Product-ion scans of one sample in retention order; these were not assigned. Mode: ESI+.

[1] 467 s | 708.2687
>40%: 667.2332, 668.2224, 669.2177, 670.2289. 10-40%: 137.1106, 182.9585, 222.0413, 334.0771, 336.0627, 371.1513, 383.0841, 400.1137, 441.2206, 479.0921, 569.3590, 611.1544, 651.2084, 663.4665.

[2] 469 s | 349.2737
>40%: 124.0837, 132.0803, 162.1282, 214.0969, 214.1668, 222.1361, 237.1056, 259.1373, 275.1606, 290.1403, 291.1413, 303.0970, 318.6739, 329.1260, 347.1609.

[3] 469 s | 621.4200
>40%: 240.9613, 242.9587, 596.6520, 618.7798, 619.7407. 10-40%: 191.9450, 273.1273, 309.9057, 335.1510, 391.8505, 466.2919, 503.8257, 538.3807, 542.0983, 579.4554, 580.4764, 582.3337, 618.8937.

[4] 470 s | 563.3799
>40%: 563.3802. 10-40%: 109.0639, 135.0791, 158.9686, 172.1133, 205.0132, 282.3187, 313.1945, 432.2121, 448.1507, 451.2318, 463.3576, 537.0460, 546.9667, 560.3878, 561.1054, 561.3662, 561.3943.

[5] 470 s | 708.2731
>40%: 383.0734, 439.1955, 496.2614, 607.3665, 667.2427, 668.2372, 671.2425, 706.5174. 10-40%: 184.8914, 299.0230, 495.2598, 569.1490, 653.1842, 669.2180, 672.2150, 684.9852, 705.4862, 706.4847.

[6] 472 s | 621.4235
>40%: 621.4203. 10-40%: 126.8887, 165.0100, 170.9351, 194.1993, 195.2102, 214.0128, 240.9572, 241.9515, 242.9601, 316.2063, 381.1418, 383.1923, 406.9018, 577.3359, 603.4301, 618.3918, 618.4388.

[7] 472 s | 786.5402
>40%: 122.0969. 10-40%: 67.0857, 116.0942, 124.0845, 439.2126, 495.2635, 551.3325, 607.3923, 608.3981, 786.5494. <10%: 87.0260, 123.0937, 347.2171, 389.2513, 449.6731, 501.7603, 554.3837, 685.4312.

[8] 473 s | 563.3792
>40%: 561.3939, 563.3767. 10-40%: 95.0882, 150.1309, 162.9124, 184.8855, 191.0280, 261.1536, 264.0661, 285.0002, 381.1220, 402.1058, 439.0536, 444.2613, 457.5190, 521.4730, 527.4121, 561.4312.

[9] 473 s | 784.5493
>40%: 122.0955, 123.0933, 124.0845. 10-40%: 93.0516, 125.1058, 197.9784, 233.1718, 280.1955, 328.0836, 389.2490, 439.2027, 495.2747, 496.2716, 551.3232, 552.3231, 607.3603, 679.4532, 685.4336.

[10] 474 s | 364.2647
>40%: 117.0691, 132.0800, 220.0860, 364.2629. 10-40%: 91.0542, 115.0527, 127.0793, 133.0883, 144.0865, 148.0652, 162.0955, 163.1107, 233.1893, 235.1126, 247.2932, 248.1911, 252.2379, 362.2400.

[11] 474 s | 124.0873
>40%: 106.0653. 10-40%: 86.0483, 103.9516, 107.0702, 121.0859, 122.0943.

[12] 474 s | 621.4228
>40%: 621.4199. 10-40%: 122.8365, 187.0274, 189.1264, 190.8878, 240.9535, 242.9659, 308.3279, 340.3525, 342.0551, 382.2810, 427.3101, 534.8295, 605.4018, 619.2759, 619.4299, 619.4721, 619.8605.

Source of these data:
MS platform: maXis
Study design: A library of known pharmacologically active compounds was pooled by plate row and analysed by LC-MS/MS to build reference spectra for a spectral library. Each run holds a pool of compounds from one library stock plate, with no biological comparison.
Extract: methanol
Run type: standard
Dose: 10 µM
Study: NIH Pharmacologically Active Library
